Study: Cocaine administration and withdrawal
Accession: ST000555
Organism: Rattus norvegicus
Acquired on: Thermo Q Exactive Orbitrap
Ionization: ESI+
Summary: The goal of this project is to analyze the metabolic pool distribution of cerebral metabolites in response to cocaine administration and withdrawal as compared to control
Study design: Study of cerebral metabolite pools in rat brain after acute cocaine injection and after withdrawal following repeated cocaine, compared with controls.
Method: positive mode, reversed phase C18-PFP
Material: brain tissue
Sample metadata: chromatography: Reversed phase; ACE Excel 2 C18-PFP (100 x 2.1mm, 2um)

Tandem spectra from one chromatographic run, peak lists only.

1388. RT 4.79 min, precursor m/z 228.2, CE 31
193.2:100 211.1:62 175.2:60 210.3:54 209.2:29 109.2:5 212.1:5 95.1:4 151.1:4 97.1:3 133.1:3 111.1:3 129.1:3

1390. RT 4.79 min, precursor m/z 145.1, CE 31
85.1:100 127.1:49 86.1:6 103.1:4 99.2:3

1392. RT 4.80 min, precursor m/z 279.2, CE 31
201.1:100 202.1:11 279.1:8 219.1:3 221.2:2

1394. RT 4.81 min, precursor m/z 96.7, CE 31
69.2:100 55.2:73 79.2:36 68.2:7 67.3:6 78.0:5

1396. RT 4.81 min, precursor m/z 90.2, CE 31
72.1:100 62.2:29 61.4:16 73.1:5 90.0:3 58.2:2

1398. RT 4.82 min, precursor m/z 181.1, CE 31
134.1:100 133.1:65 135.1:21 149.0:21 163.1:6 132.2:4 162.0:4 161.0:2

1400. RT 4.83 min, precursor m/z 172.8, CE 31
141.1:100

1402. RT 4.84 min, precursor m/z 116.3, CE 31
70.1:100 84.1:7 71.2:2

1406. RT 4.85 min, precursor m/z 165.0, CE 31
133.0:100 132.0:12 134.0:5 118.0:2

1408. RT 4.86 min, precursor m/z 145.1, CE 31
85.1:100 127.1:55 86.1:6 99.1:4 103.1:4

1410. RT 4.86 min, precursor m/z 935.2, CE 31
916.5:100 914.6:2

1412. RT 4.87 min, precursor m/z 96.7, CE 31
69.1:100 55.2:46 79.1:28

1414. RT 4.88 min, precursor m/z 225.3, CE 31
100.1:100 143.1:8 101.2:5 83.2:3 207.1:2

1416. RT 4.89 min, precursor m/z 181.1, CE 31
134.1:100 133.2:61 135.1:22 149.1:10 162.0:5 163.1:5 132.1:3 160.9:2

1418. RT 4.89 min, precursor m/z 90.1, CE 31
72.1:100 62.1:41 61.2:9 73.1:7

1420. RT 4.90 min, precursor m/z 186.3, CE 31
71.2:100 57.2:78 110.1:72 85.1:61 169.0:55 167.1:44 168.1:29 154.0:18 153.1:14 126.1:11 157.2:10 123.2:10 151.1:9 139.1:9 99.2:9 140.2:9 143.1:8 155.2:7 111.1:7 149.2:6 141.0:6 158.2:5 113.0:5 129.2:5 72.1:5 159.2:4 170.1:4 186.2:4 86.2:4 156.1:4 142.1:4 125.2:4 98.5:3 145.2:3 144.2:3 130.2:3

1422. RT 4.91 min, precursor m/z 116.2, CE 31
70.1:100 84.1:6

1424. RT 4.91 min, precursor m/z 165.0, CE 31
133.1:100 132.1:7 134.0:3

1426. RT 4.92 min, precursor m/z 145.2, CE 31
85.1:100 127.1:51 86.2:6 103.2:5 99.1:4

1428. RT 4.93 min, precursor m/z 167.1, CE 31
134.9:100 120.1:44 149.1:8 121.1:8 153.0:3 139.1:3 123.2:3 138.1:3

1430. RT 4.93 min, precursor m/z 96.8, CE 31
69.2:100 55.2:51 79.1:33 67.2:15 68.1:11 97.2:4

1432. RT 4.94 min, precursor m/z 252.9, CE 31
221.1:100 161.1:76 189.2:54 238.9:32 235.2:24 133.2:15 147.2:11 234.2:7 225.2:7 207.1:4 193.1:4 202.1:3 222.2:3 217.2:3 206.1:2 223.1:2 224.1:2 187.2:2 180.0:2

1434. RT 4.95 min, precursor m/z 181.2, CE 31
134.1:100 133.1:60 135.1:27 149.0:11 163.1:5 162.0:3 136.2:2

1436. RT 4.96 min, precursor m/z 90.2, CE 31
72.1:100 62.2:34 61.5:33 73.1:9 90.1:3

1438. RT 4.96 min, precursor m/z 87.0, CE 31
69.1:100 55.2:22 57.2:3

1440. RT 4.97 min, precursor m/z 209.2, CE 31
194.1:100 209.2:61 195.1:12 167.2:3

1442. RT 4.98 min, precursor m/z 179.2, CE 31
109.1:100 95.2:59 123.1:45 161.1:40 119.1:38 121.1:27 133.1:25 81.1:24 105.1:18 137.1:17 135.2:17 83.2:10 69.1:9 132.1:8 134.2:7 147.0:6 110.2:5 179.1:5 162.1:5 67.1:4 111.2:4 107.2:4 124.1:3 120.3:3 96.1:3 93.2:3 151.3:3 152.1:2

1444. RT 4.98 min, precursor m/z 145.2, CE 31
85.1:100 127.1:53 86.1:6 103.2:5 99.1:5

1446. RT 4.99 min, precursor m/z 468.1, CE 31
451.2:100 450.5:80 449.2:55 393.2:48 435.3:34 383.3:30 458.6:22 436.4:17 394.2:15 421.2:13 431.5:13 407.2:13 392.1:12 423.2:11 424.4:10 437.4:10 422.2:8 439.4:8 409.2:7 425.3:7 411.2:7 408.2:7 410.1:6 405.4:6 420.5:6 343.0:6 289.1:6 311.0:5 440.3:5 438.4:5 395.3:5 369.3:5 356.4:5 347.4:5 452.4:4 280.7:4

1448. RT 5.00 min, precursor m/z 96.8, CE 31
69.3:100 55.3:82 68.5:64 79.0:28 82.3:15

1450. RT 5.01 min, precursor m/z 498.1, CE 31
479.4:100 465.1:44 451.2:41 430.8:41 488.5:38 480.4:33 466.2:28 452.1:26 423.2:19 453.1:19 455.4:16 429.9:16 353.3:16 467.2:15 435.4:14 481.6:14 439.2:14 383.4:13 438.2:12 454.2:11 447.6:11 368.3:11 343.9:11 441.4:11 323.1:10 437.2:10 339.3:10 357.8:10 396.1:10 409.4:10 470.3:10 459.2:10 477.0:9 461.1:9 400.7:9 448.6:9

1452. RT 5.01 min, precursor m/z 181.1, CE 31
134.2:100 133.1:64 135.1:25 149.0:11 163.0:7 162.1:4 132.1:4 136.2:3 161.1:3

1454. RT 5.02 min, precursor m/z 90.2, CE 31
72.1:100 62.0:36 61.0:10 73.2:7 58.2:4 90.0:2

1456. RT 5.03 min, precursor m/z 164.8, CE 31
133.1:100 132.1:9 134.1:2

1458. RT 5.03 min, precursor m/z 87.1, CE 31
69.1:100 55.2:92 57.2:8 59.1:4

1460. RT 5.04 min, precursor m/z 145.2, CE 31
85.1:100 127.1:55 86.2:7 103.2:4 99.1:3

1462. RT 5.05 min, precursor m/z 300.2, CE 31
283.1:100 282.5:13 281.1:2

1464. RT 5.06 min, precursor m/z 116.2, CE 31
70.1:100 84.0:5

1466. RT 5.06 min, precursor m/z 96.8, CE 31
55.2:100 69.1:54 79.1:51 68.1:3

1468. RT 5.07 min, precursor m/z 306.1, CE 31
288.9:100 145.0:9 216.7:7 271.2:2
